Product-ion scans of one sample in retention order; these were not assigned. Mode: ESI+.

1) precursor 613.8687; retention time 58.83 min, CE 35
223.1799 19
295.2921 16
341.2269 14
367.1653 35
385.3658 36
396.2927 14
411.2291 35
427.4745 18
433.4749 56
481.2910 26
499.2569 15
518.3490 24
537.3056 19
554.2092 17
555.3308 22
556.3729 34
557.7022 16
567.9572 20
572.7230 20
577.4396 44
594.0034 40
595.8415 100

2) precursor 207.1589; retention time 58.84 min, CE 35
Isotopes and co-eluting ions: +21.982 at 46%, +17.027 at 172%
88.8938 23
132.9859 51
145.0295 31
151.0653 100
189.1062 10
190.9301 5

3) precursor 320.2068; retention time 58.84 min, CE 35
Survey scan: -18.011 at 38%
98.9833 7
113.1254 11
123.0078 9
126.8538 9
139.1289 9
143.1849 5
146.9210 6
166.8368 5
181.1642 5
184.7871 12
195.0704 11
226.7522 6
243.1066 16
244.9336 5
257.0031 5
270.9604 18
278.7748 15
284.1147 24
284.8502 36
290.2714 6
302.0896 63
303.0867 100

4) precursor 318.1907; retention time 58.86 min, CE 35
96.9517 9
99.0396 14
101.0420 7
109.0019 16
111.0356 6
123.0284 7
126.9661 10
156.8155 30
165.0250 4
169.1037 12
183.0195 11
240.9594 14
268.9407 6
273.2086 7
276.9036 5
282.9501 27
287.1341 4
301.1602 100

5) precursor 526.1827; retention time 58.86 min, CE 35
160.9172 14
188.9008 14
253.1022 34
272.2318 24
298.1654 34
307.0575 20
407.2183 18
419.4256 20
424.7054 22
445.2839 17
449.2675 18
465.9072 19
466.8309 47
468.3004 17
472.1519 21
480.1326 35
484.9345 31
489.8118 22
505.0135 26
508.0539 100
510.5609 46
516.7084 18

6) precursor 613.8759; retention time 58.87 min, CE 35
253.0603 76
267.0957 51
280.7595 25
307.1575 30
324.8743 50
355.3192 100
358.2186 22
362.4046 28
413.2009 19
442.3627 35
455.6544 21
467.3969 21
481.1115 19
514.0056 43
515.3147 52
525.3203 33
550.3619 63
554.3824 18
567.4510 25
594.8011 35
595.4293 72
596.3989 31

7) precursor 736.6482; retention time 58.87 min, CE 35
469.4144 100
512.8470 21
548.7300 32
573.1255 95
629.2486 47
646.9976 56
691.5379 46
701.1814 25

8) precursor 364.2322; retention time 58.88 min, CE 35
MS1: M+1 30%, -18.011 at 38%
110.9141 8
151.0655 6
164.9294 16
193.0123 6
224.0404 13
232.2449 6
247.8528 18
262.3235 6
270.2291 7
271.9301 5
277.8234 6
282.8787 11
301.0492 10
304.1290 9
318.3608 12
320.3850 6
321.3026 16
329.1013 8
344.1782 8
346.1790 100
347.1163 28
355.3480 6

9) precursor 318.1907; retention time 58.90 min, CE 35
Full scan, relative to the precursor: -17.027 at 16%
97.0511 6
98.9722 6
109.0090 5
127.0278 5
165.1300 4
169.0229 7
183.0126 5
214.8547 5
240.9178 5
254.8715 6
269.0530 5
283.2448 8
300.2333 27
301.0064 100

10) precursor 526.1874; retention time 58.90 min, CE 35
215.2425 11
219.7807 12
226.9155 11
244.2968 12
263.2526 16
307.2973 15
322.9352 12
336.2122 21
351.2732 19
354.3460 11
368.3563 11
377.3734 24
466.9431 37
468.3117 22
472.9212 24
477.0241 32
480.0380 12
483.1175 30
486.1047 24
508.0127 100
508.7679 25
518.5663 46

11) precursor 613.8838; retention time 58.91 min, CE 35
181.1890 17
221.0116 11
266.2162 23
323.1700 18
333.7963 10
343.1991 31
393.4537 43
411.2925 24
421.4176 74
451.2464 45
480.9954 54
515.7570 19
553.6557 37
554.9799 16
567.4266 15
568.3517 14
572.9520 11
589.6218 21
595.6013 100
597.0052 36

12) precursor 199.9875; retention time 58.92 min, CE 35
84.9912 8
147.0564 9
158.8405 100
165.1041 20
183.0782 58

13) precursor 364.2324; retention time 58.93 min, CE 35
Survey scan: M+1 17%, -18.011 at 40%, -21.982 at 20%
130.9296 6
146.8376 5
169.0476 5
173.1712 6
223.1450 5
263.1365 6
270.1542 10
271.9693 9
280.8390 4
288.2868 5
292.1762 12
304.2430 6
307.1121 4
319.1049 13
322.9211 6
328.1627 7
329.2873 8
332.3114 5
341.1797 6
346.1382 100
347.1625 10
348.1096 6

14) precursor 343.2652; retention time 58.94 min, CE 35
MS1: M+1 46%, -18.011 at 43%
307.2700 5
325.1676 100

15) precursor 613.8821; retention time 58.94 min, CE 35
263.8794 30
265.2784 47
313.1436 35
348.9846 28
364.8372 45
367.2236 21
398.6951 35
400.4899 28
425.0258 23
454.3131 50
457.2836 22
458.1772 22
495.3119 20
539.5107 59
540.5508 56
546.6524 23
553.5036 26
555.4982 25
570.2393 22
574.8240 52
591.0215 33
595.2068 100

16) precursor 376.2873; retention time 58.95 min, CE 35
113.1490 6
123.1258 10
171.0018 12
176.9298 9
183.2007 8
189.2209 11
192.8031 6
198.9654 8
230.8752 8
241.1456 8
287.9367 9
291.9836 9
301.0018 12
327.1334 32
327.7560 6
331.2063 9
334.7125 27
340.2059 9
340.9615 75
344.8199 15
358.3698 100
359.1466 65

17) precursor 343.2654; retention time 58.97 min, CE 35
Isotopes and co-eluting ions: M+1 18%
307.1525 5
325.2156 100

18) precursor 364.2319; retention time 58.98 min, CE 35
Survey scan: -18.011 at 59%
139.0858 5
150.8416 4
157.0332 5
161.0567 5
169.0397 10
226.1653 7
248.1497 6
266.2447 16
268.2220 5
274.1074 6
276.2545 10
283.1096 4
303.9925 5
311.3273 5
318.0438 6
319.2859 5
320.1185 8
323.0674 6
328.0495 23
337.1265 4
346.2869 100
347.2421 16

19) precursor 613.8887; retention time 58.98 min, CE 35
278.2756 32
300.8759 10
365.3276 10
383.0659 13
419.4081 23
425.4559 25
443.1888 13
465.1973 21
479.2250 35
481.3019 19
483.5421 31
499.2005 12
508.5920 10
526.4642 11
539.3289 46
567.2327 26
567.8896 12
572.3909 33
575.0649 15
577.3899 19
583.3725 17
595.2476 100

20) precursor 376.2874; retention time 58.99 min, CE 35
138.1059 5
165.0919 7
184.0394 5
186.8983 5
222.1238 5
224.9710 6
292.2196 6
292.9883 5
303.8485 7
319.2912 8
327.1299 25
331.1106 15
332.2738 6
334.9139 8
340.1771 17
341.0381 50
353.1400 8
358.0966 85
359.0309 100
360.4346 11
366.3836 6
376.2850 25

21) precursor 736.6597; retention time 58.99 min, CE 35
367.3033 15
392.7842 23
443.0787 28
459.3433 14
618.4276 21
647.0031 24
655.2930 12
661.6577 26
672.9460 28
676.8928 9
690.4977 32
693.3137 100
718.8946 23

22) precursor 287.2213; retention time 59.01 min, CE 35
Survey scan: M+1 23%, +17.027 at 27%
110.9921 5
124.9355 6
133.1521 6
137.1231 5
146.1675 4
163.0688 17
164.8681 6
174.9021 5
209.1092 4
210.7901 5
222.9655 12
225.0306 19
240.8672 7
243.0691 6
255.1593 40
269.1363 100
270.2572 15

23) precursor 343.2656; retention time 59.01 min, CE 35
325.2459 100

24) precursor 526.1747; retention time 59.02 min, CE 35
209.1947 17
281.2076 30
297.1662 26
317.3503 35
323.0842 28
337.1920 27
352.3903 29
368.4147 20
381.2477 22
382.3466 17
410.4313 26
426.2417 44
432.4802 22
457.1601 28
464.4780 25
467.3603 93
468.2858 30
471.0352 29
480.0122 15
507.4551 100
508.2337 98
509.3154 20

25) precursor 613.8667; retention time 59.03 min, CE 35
235.0867 16
267.0082 15
268.1469 29
279.0261 21
297.2425 30
353.3903 34
355.1047 33
367.2277 26
381.0305 33
383.0494 36
428.8453 37
436.2517 51
441.2279 20
468.2234 19
483.1861 100
527.6295 29
551.4996 57
552.8495 31
553.5079 35
567.9606 19
583.9980 36
595.9123 53

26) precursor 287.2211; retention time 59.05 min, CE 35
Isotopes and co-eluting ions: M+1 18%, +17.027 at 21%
111.0959 8
125.0362 8
148.9097 10
151.1260 6
161.9967 7
175.1452 16
177.1766 12
185.1494 9
223.0663 8
225.0513 22
226.1707 17
227.0127 14
229.0272 15
241.1773 10
245.0514 10
245.9638 10
251.1465 24
255.2562 37
259.0516 9
269.1294 100
270.1318 15
278.2734 18

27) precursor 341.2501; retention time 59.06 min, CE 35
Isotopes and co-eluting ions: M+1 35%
247.1223 6
323.2983 100

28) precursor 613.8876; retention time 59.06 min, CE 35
280.0623 31
311.0504 31
323.2954 79
328.3228 30
358.7433 100
369.4362 74
384.1024 17
425.4985 19
439.1327 21
455.4221 20
467.4793 22
498.5709 18
515.6760 24
567.6841 56
568.2871 22
568.9924 20
577.2997 42
578.5772 24
580.3107 37
585.3134 28
595.6458 21
596.5883 58

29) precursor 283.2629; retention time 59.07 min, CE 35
94.9787 18
106.9884 7
109.0581 11
110.9750 5
121.0171 6
123.0871 10
135.0626 21
149.0714 17
151.0355 4
155.0690 5
163.1743 12
169.0301 5
177.0297 7
191.0748 5
222.8709 6
225.1515 8
236.9739 5
241.1529 10
241.9415 6
247.2381 45
265.1271 100
267.0468 8

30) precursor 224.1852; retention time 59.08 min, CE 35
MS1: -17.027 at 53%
182.8572 93
200.7756 6
207.0142 100
208.0153 33

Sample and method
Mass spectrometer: LTQ-FT (Thermo Fisher Scientific)
This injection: a blank or control run
Dataset: LC-MS analysis of parsley
